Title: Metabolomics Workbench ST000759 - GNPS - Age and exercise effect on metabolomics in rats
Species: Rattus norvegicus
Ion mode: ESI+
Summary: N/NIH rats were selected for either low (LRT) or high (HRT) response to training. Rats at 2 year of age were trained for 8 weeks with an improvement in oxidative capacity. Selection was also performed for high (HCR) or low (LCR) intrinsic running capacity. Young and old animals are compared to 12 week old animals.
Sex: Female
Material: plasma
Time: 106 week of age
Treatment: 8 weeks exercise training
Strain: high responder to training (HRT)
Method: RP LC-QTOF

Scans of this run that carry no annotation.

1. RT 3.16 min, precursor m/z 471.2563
165.0330|7; 183.0450|7; 323.2227|18; 327.2916|35; 328.2943|229; 411.2648|9; 413.2724|28; 436.2915|164; 453.3008|6; 454.2158|6; 454.2995|90; 469.7546|10; 471.2565|999

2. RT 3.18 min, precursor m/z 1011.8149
309.2101|48; 383.2461|17; 401.2549|15; 635.4899|34; 653.5111|29; 667.5170|897; 727.5361|135; 1011.8124|999

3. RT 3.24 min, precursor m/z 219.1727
54.9884|54; 71.9537|21; 91.0559|10; 98.9760|999; 99.0094|10; 105.0717|16; 119.0845|21; 121.1018|12; 133.1019|17; 145.0994|14; 158.9973|126; 159.0331|417; 161.1343|17; 177.0404|12; 187.1148|12; 203.1419|135; 219.1743|541

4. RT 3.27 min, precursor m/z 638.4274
59.0628|183; 353.1857|6; 354.1926|6; 582.2814|12; 621.3098|7; 638.4268|999

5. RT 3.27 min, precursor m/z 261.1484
54.9866|37; 88.1083|70; 98.9742|999; 99.9779|112; 140.0024|162; 140.9734|118; 141.0056|413; 141.0377|310; 159.0367|63; 160.0029|126; 160.0355|188; 201.0070|35; 201.0220|70; 201.0671|35; 201.0911|35

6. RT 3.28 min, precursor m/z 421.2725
59.0659|20; 85.0992|18; 88.1122|191; 112.9999|231; 154.9367|25; 169.0248|661; 198.9567|85; 256.9631|19; 256.9992|228; 262.9749|24; 285.9806|20; 300.9915|88; 314.0004|50; 326.0379|28; 326.0464|27; 338.1822|27; 338.9687|82; 360.9897|30; 386.3367|26; 403.3481|20; 404.3509|50; 421.2703|999

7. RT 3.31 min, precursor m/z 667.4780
88.0739|90; 88.0832|90; 88.1136|542; 102.1343|194; 184.0723|130; 219.1792|142; 277.1187|444; 277.1574|53; 323.2211|230; 413.2605|999; 563.2380|228; 563.2648|456; 607.1926|158; 607.2413|395; 607.2743|79; 607.2986|237; 607.3317|158; 607.4917|474; 649.1990|327; 649.3212|163; 650.3107|163; 650.3341|245

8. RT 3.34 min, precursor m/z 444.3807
59.0636|160; 88.1091|108; 100.1121|59; 133.0850|57; 175.9176|91; 279.9643|119; 311.2859|92; 315.1784|271; 323.2217|136; 323.2310|51; 324.1861|51; 324.2293|600; 325.3009|115; 383.2634|69; 384.2545|83; 384.2885|56; 409.3643|57; 409.3943|72; 427.3055|318; 427.3300|49; 427.3754|195; 444.3845|999

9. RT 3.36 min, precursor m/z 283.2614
84.0808|73; 96.9479|105; 102.9693|966; 114.9615|810; 153.0961|99; 154.0916|199; 155.0785|133; 162.9902|358; 163.0255|999; 171.0143|210; 183.0955|108; 196.1440|206; 222.9613|120; 223.0439|200; 223.0791|699; 223.1063|160; 223.1759|160; 224.1015|120; 224.1437|120; 227.0839|463; 241.1667|207; 266.1483|131

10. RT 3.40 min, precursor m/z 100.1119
53.0430|38; 53.0515|10; 54.8919|17; 55.0571|999; 58.0674|19; 83.0873|704; 100.1143|762

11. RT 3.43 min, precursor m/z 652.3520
88.1130|169; 261.1105|10; 262.1154|8; 262.1234|13; 368.2726|27; 590.3551|12; 608.2930|8; 652.3517|999

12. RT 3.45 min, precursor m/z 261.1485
88.1131|101; 98.9741|999; 102.1259|164; 113.0594|230; 139.0064|128; 140.0035|671; 141.0030|64; 141.0298|193; 141.0432|193; 158.9996|204; 159.9924|478; 160.0374|239; 178.0674|72; 201.0510|690; 201.0984|153; 244.1071|84

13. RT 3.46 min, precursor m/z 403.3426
85.1029|81; 88.1078|23; 101.0554|50; 259.1624|60; 284.2722|84; 320.1801|67; 342.9644|46; 342.9892|185; 343.1082|46; 343.2494|92; 367.3361|215; 385.2727|73; 385.3284|999; 385.3738|49

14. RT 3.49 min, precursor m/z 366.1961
88.1125|364; 181.0585|17; 201.0464|107; 223.0985|72; 223.1125|48; 265.1509|21; 279.0931|999; 279.1771|32; 282.1785|33; 283.1751|87; 324.1987|47; 331.2644|24; 348.3312|36; 349.2892|48

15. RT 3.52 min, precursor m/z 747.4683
177.0922|75; 276.0911|55; 276.1072|48; 294.1056|68; 356.3538|132; 357.2966|81; 357.3586|130; 382.1389|84; 413.2631|63; 413.2744|46; 414.2694|75; 506.1918|517; 562.2498|504; 618.3174|999; 674.2672|41; 674.3802|385; 674.4058|75; 687.3433|41; 729.5157|43; 730.3312|53; 730.4431|331; 747.4678|900

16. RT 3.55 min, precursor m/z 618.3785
88.1129|264; 119.0883|6; 228.2710|9; 486.1772|5; 531.2769|9; 545.1639|10; 558.1701|10; 559.1335|7; 559.1681|40; 559.1909|9; 583.4177|8; 616.3962|6; 618.3790|999

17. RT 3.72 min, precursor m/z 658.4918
133.0661|16; 133.0826|8; 177.0908|254; 221.1202|13; 268.1194|5; 459.2393|7; 459.2561|27; 459.2702|5; 598.3262|8; 598.4177|6; 658.4903|999

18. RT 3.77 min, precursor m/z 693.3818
59.0611|48; 219.0744|14; 220.0699|14; 301.1372|17; 358.3067|806; 369.3483|42; 413.2735|29; 414.2749|23; 426.3098|27; 571.1713|17; 573.2570|35; 589.1840|12; 606.4192|36; 631.2043|24; 633.1135|12; 633.1645|258; 633.2832|18; 633.3284|36; 657.3340|25; 693.3776|999

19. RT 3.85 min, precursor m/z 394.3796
59.0629|939; 72.0892|28; 88.1134|31; 100.1118|32; 114.1366|34; 122.0308|32; 127.0879|39; 149.0226|368; 150.0266|543; 151.0278|705; 152.0302|236; 167.0326|60; 168.0349|68; 169.0370|120; 170.0422|48; 195.1224|154; 263.1551|30; 281.1648|99; 282.1696|100; 377.3004|32; 377.3217|130; 394.3793|999

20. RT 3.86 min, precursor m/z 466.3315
74.0973|103; 75.1099|17; 76.0769|23; 88.1121|41; 102.1307|14; 155.0103|337; 253.2473|50; 257.9536|41; 277.1905|14; 283.9508|19; 345.9450|32; 361.9641|22; 379.2343|28; 406.1653|17; 406.1951|23; 406.3288|23; 407.2556|999; 431.2982|21; 448.2249|18; 449.3001|404; 449.3339|74; 449.3839|83

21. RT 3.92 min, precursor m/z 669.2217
59.0620|167; 88.1105|16; 219.1732|92; 278.1479|16; 278.9606|16; 279.0902|71; 279.1559|37; 279.1889|16; 413.2540|17; 413.2722|37; 414.2750|20; 596.3876|39; 609.1012|33; 609.2018|15; 609.3046|15; 616.1611|47; 616.1964|42; 651.1304|19; 652.1594|31; 652.3288|12; 652.3829|16; 669.2202|999

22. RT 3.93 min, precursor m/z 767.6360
59.0511|12; 117.0909|44; 175.1319|71; 233.1741|63; 291.2171|39; 349.2575|17; 483.3528|999; 750.3840|12; 750.6091|325; 767.6345|671

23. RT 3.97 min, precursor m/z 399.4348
57.0726|46; 59.0625|32; 88.1126|999; 101.0976|62; 129.0543|16; 137.0566|20; 170.1241|15; 173.0966|35; 187.1134|16; 199.0712|170; 203.0666|21; 243.1051|18; 247.2495|38; 256.9659|31; 299.1638|285; 312.1934|27; 312.3232|31; 338.9711|132; 339.2027|27; 381.3179|121; 382.1826|23; 399.4297|339

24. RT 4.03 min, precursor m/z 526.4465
88.1129|568; 133.0821|10; 136.0461|17; 136.0849|9; 177.0945|13; 184.0721|23; 185.0735|15; 186.0743|8; 271.2575|9; 327.2074|31; 341.1793|8; 375.2554|9; 381.3056|9; 413.2467|8; 413.2662|11; 414.2666|11; 463.3148|16; 473.4363|39; 481.3774|12; 491.4533|21; 509.4155|20; 526.4432|999

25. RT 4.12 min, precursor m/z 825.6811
117.0915|41; 175.1329|76; 233.1741|65; 291.2158|50; 349.2605|28; 407.3002|11; 413.2637|14; 541.3952|999; 808.6522|351; 825.6774|828

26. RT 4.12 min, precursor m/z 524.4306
88.1117|30; 104.1082|67; 133.1468|29; 151.0735|49; 153.0514|68; 165.0911|61; 184.0735|503; 215.1436|31; 233.1523|30; 237.1450|43; 279.1929|44; 293.2130|50; 307.2222|67; 341.3032|39; 391.3270|39; 419.3552|317; 461.3627|156; 471.3983|31; 479.3752|999; 506.3364|35; 506.3629|171; 524.4372|154

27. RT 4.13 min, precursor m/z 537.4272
59.0630|177; 88.1101|7; 146.1530|9; 417.2780|5; 433.2798|11; 477.2934|7; 479.3702|6; 520.2451|6; 537.4268|999

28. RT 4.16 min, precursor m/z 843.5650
83.0881|5; 100.1126|36; 116.1050|6; 184.0746|33; 452.3679|44; 453.3720|16; 453.3878|7; 723.5781|6; 781.3150|9; 781.6938|25; 783.5377|37; 807.5817|108; 825.5816|149; 843.5652|999

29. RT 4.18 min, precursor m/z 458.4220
88.0786|14; 88.1134|981; 100.1125|16; 173.0405|17; 174.0446|23; 285.1640|83; 286.1712|12; 397.2899|36; 398.2970|420; 416.2879|10; 423.3620|52; 441.3129|48; 458.4207|999

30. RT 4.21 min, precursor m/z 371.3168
55.0556|23; 57.0727|27; 59.0640|212; 71.0890|61; 83.0511|75; 88.1154|91; 101.0596|157; 102.1354|21; 111.0464|321; 129.0555|999; 147.0673|297; 211.0952|30; 228.1433|31; 241.1843|319; 259.1940|290; 326.3437|311

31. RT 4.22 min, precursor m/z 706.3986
88.0749|6; 88.1139|205; 184.0749|12; 316.1839|43; 413.2726|32; 646.1311|9; 646.3445|7; 689.4764|7; 706.3994|999

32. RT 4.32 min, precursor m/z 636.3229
117.0097|17; 184.0719|12; 515.2732|11; 563.2272|31; 574.2087|13; 576.3278|13; 589.2825|106; 617.3358|11; 619.2953|999; 636.3179|156

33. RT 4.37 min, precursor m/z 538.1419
147.0670|14; 184.0720|16; 190.9998|39; 207.0316|547; 223.0629|999; 225.0416|26; 265.0157|27; 281.0498|939; 297.0800|136; 299.0614|167; 357.9659|15; 360.3251|19; 397.3706|19; 400.9733|27; 415.0389|18; 477.8159|23; 478.3038|18; 479.3705|24; 503.0995|108; 505.1173|15; 521.1180|486; 538.1429|452

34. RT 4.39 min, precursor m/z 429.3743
88.1142|36; 89.1162|9; 102.1301|19; 109.1001|26; 137.1356|11; 159.1142|10; 165.0898|18; 173.1324|10; 393.3490|12; 393.3727|21; 411.2655|15; 411.3672|38; 411.3906|30; 412.3940|18; 429.3728|999

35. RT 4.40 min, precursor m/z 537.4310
59.0625|824; 102.1293|328; 149.0210|188; 200.2429|524; 281.0415|311; 281.0575|259; 282.0570|622; 361.3384|176; 372.8705|268; 376.2810|180; 416.0394|409; 431.2512|288; 436.3087|999; 477.2344|101; 477.2930|101; 502.3434|104; 502.3640|208

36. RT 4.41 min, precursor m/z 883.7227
117.0912|31; 175.1315|69; 233.1746|63; 291.2183|38; 349.2578|34; 407.3014|21; 465.3426|13; 599.4359|999; 866.6925|382; 883.7203|942

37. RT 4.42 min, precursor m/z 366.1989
88.1142|342; 169.0943|13; 180.0603|14; 201.0425|117; 223.1081|30; 238.1569|16; 265.1326|66; 279.0927|999; 279.1931|51; 282.1852|85; 283.1751|43; 283.2132|17; 306.0500|36; 348.2936|28

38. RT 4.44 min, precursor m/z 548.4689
88.1129|417; 119.0800|88; 210.9818|25; 211.1355|49; 273.1697|14; 313.2367|22; 317.1050|15; 383.3259|50; 401.2071|17; 443.3398|18; 443.3537|98; 450.2503|72; 461.3433|45; 461.3585|82; 468.3777|73; 489.2677|56; 513.3339|86; 530.4490|20; 531.2705|312; 531.3319|39; 531.3498|29; 548.4671|999

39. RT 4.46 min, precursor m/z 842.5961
184.0727|123; 806.5540|5; 824.5753|232; 842.5873|999

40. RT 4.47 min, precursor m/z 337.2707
59.0618|101; 84.0842|999; 88.1108|279; 100.1104|198; 151.0246|81; 193.0972|184; 194.0890|184; 216.9446|97; 216.9560|292; 236.1411|152; 254.0856|421; 254.1086|316; 254.1503|632; 277.0796|440; 278.1530|441; 279.0889|552; 295.2197|454; 337.2679|667

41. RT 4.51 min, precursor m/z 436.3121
71.0880|27; 98.9760|19; 113.1322|33; 149.0233|649; 153.0522|19; 167.0331|122; 261.1514|52; 279.1593|106; 309.2085|20; 310.2125|20; 352.2605|13; 362.2748|13; 366.2689|22; 372.2621|18; 374.2700|119; 376.2877|999; 380.2895|21; 391.2836|689; 394.2983|29; 418.3338|16; 419.1663|48; 419.3144|45

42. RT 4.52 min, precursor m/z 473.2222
117.0089|16; 129.0089|10; 147.0192|95; 147.1169|32; 159.0203|15; 165.0308|43; 210.9931|28; 215.0824|10; 229.0018|41; 305.0324|47; 361.0953|101; 361.1924|17; 413.2645|104; 417.1597|999; 473.2221|536

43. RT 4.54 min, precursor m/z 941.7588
117.0912|25; 175.1325|52; 233.1747|49; 291.2160|44; 349.2595|29; 407.3014|28; 465.3398|15; 523.3846|14; 657.4772|970; 924.7354|301; 941.7594|999

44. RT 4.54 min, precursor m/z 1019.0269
344.3498|877; 680.6757|29; 681.6849|999; 959.1355|17

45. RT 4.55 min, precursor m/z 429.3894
57.0728|22; 67.0559|76; 69.0730|10; 81.0718|29; 88.1128|31; 102.1306|12; 107.0867|14; 109.1013|680; 127.1121|144; 165.0895|35; 165.9877|11; 166.9821|32; 179.0007|13; 180.0026|22; 180.9973|46; 249.0663|30; 267.2663|49; 393.3727|581; 411.3846|999; 412.3917|12; 429.3890|250

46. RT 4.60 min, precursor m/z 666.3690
223.0511|12; 271.2049|12; 279.1150|14; 335.1754|19; 433.1524|21; 453.1234|24; 509.1855|100; 565.2458|86; 621.3098|889; 666.3679|999

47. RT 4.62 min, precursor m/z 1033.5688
413.2658|426; 617.1831|10; 643.2927|784; 1033.5703|999

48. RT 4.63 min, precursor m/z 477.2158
57.0730|17; 147.0219|14; 147.1164|18; 159.0814|35; 193.0406|25; 205.0418|21; 213.1642|44; 215.1433|105; 223.0516|162; 241.0636|16; 243.1743|45; 271.2060|177; 279.1144|298; 281.1304|12; 287.0291|13; 297.1287|17; 305.0325|169; 335.1779|519; 343.0834|12; 361.0980|373; 417.1595|999; 477.2186|68

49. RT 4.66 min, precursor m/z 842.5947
184.0733|124; 702.4693|14; 742.5013|25; 806.5663|6; 824.5784|118; 839.8961|6; 842.5898|999

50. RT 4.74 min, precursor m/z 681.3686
213.1639|10; 215.1438|26; 223.0530|55; 241.1959|13; 243.1750|12; 271.2071|69; 279.1161|79; 335.1788|123; 397.0610|22; 453.1245|122; 509.1863|384; 565.2491|426; 619.3334|13; 621.3104|999; 622.3201|20; 681.3748|111

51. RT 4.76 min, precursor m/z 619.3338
281.1003|454; 299.1310|156; 337.1546|331; 431.1357|999; 602.4838|664; 602.5098|443

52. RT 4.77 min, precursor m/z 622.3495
215.1429|45; 216.1467|37; 223.0521|173; 224.0556|95; 241.0627|22; 271.2056|89; 272.2096|117; 279.1154|147; 280.1184|131; 335.1783|126; 336.1811|160; 397.0610|46; 398.0627|46; 433.1547|39; 434.1577|58; 453.1241|164; 454.1269|276; 509.1857|377; 510.1894|999; 565.2473|121; 566.2513|757; 620.3276|22

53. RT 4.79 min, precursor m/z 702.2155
147.0632|18; 184.0726|34; 207.0327|30; 223.0647|101; 266.9986|88; 281.0498|180; 297.0804|77; 315.0928|32; 341.0160|202; 355.0699|506; 369.2269|23; 371.1008|492; 429.0897|339; 445.1193|342; 463.1345|34; 519.1438|27; 621.3098|18; 643.2921|137; 644.2908|451; 667.1749|132; 685.1889|50; 702.2129|999

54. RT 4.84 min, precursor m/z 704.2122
184.0734|16; 281.0488|17; 343.0143|12; 355.0654|18; 356.0618|20; 357.0691|30; 372.1125|12; 373.0989|36; 429.0897|13; 430.0907|10; 431.0867|24; 447.1158|20; 643.2919|105; 644.2962|999; 669.1813|24; 704.2109|159

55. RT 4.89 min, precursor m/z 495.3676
102.1274|34; 103.1306|21; 125.0578|116; 153.0538|173; 165.0896|16; 169.0398|25; 169.0512|25; 211.0994|20; 235.1289|17; 301.1363|34; 307.2288|29; 328.2628|20; 345.3129|21; 363.3200|62; 375.3210|24; 375.3376|16; 381.3307|44; 408.2491|23; 413.2673|914; 419.3499|999; 477.3307|18; 495.3661|818

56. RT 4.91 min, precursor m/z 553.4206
59.0629|237; 88.1119|71; 100.1141|9; 102.1252|9; 279.2213|15; 433.2870|37; 473.3335|10; 490.4779|20; 493.2253|16; 493.3238|82; 493.3563|30; 500.4440|136; 553.4221|999

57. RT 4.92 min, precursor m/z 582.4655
88.0771|21; 88.1123|455; 100.1183|18; 102.1266|21; 129.0581|32; 135.0783|12; 309.1638|31; 413.2809|29; 413.3280|251; 427.3566|22; 431.3273|73; 431.3417|132; 433.1532|24; 524.3741|32; 529.4989|54; 547.3901|77; 547.4334|25; 564.4720|25; 565.2395|128; 565.4000|212; 565.4515|42; 582.4618|999

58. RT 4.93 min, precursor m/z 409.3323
57.0723|42; 71.0869|56; 149.0218|999; 150.0258|509; 151.0742|104; 165.0900|65; 167.0334|137; 168.0375|106; 177.0876|40; 179.1062|35; 181.0849|33; 201.1292|54; 215.1386|35; 251.1711|36; 265.1804|39; 279.1577|91; 279.1971|48; 280.1609|133; 307.2184|34; 321.2440|62; 392.2871|953; 409.3296|606

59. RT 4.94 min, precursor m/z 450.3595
59.0627|999; 60.0571|18; 60.0660|113; 60.0830|138; 71.0884|16; 88.1122|61; 127.1478|21; 149.0212|79; 151.0734|17; 159.1196|18; 167.0362|24; 279.1632|24; 293.1716|16; 351.3411|113; 365.1099|36; 367.1882|27; 390.3042|70; 391.2863|98; 415.3568|163; 433.1616|88; 433.3304|126; 433.3776|20

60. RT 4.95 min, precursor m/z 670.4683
105.0718|41; 111.0430|15; 119.0848|27; 121.0678|10; 129.0492|11; 132.1423|11; 367.2842|18; 385.3018|87; 397.2712|14; 481.4025|21; 501.3492|21; 505.3501|16; 519.3655|61; 555.3905|17; 607.3978|29; 625.4050|157; 625.4306|44; 635.4750|80; 635.5519|24; 653.4358|78; 653.4769|51; 670.4681|999

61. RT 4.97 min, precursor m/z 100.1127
53.0431|50; 55.0570|999; 58.0680|16; 83.0874|776; 100.1149|984

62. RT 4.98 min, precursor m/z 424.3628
57.0740|26; 71.0903|35; 88.1099|10; 88.1158|17; 89.0588|69; 89.0689|15; 133.0883|142; 165.0889|20; 177.1133|70; 239.1487|879; 295.2141|9; 325.2824|75; 364.0177|80; 407.2276|32; 407.3336|231; 407.3523|167; 407.3723|21; 407.3918|46; 424.3678|999

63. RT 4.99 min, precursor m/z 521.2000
59.0621|165; 88.1141|78; 102.1346|35; 123.0845|26; 147.0101|21; 147.0230|74; 147.1184|56; 149.0309|42; 165.0273|22; 165.0421|30; 210.9852|25; 229.0047|92; 305.0329|19; 356.0531|11; 361.0870|55; 361.1058|22; 417.1580|999; 459.1095|25; 521.2010|615
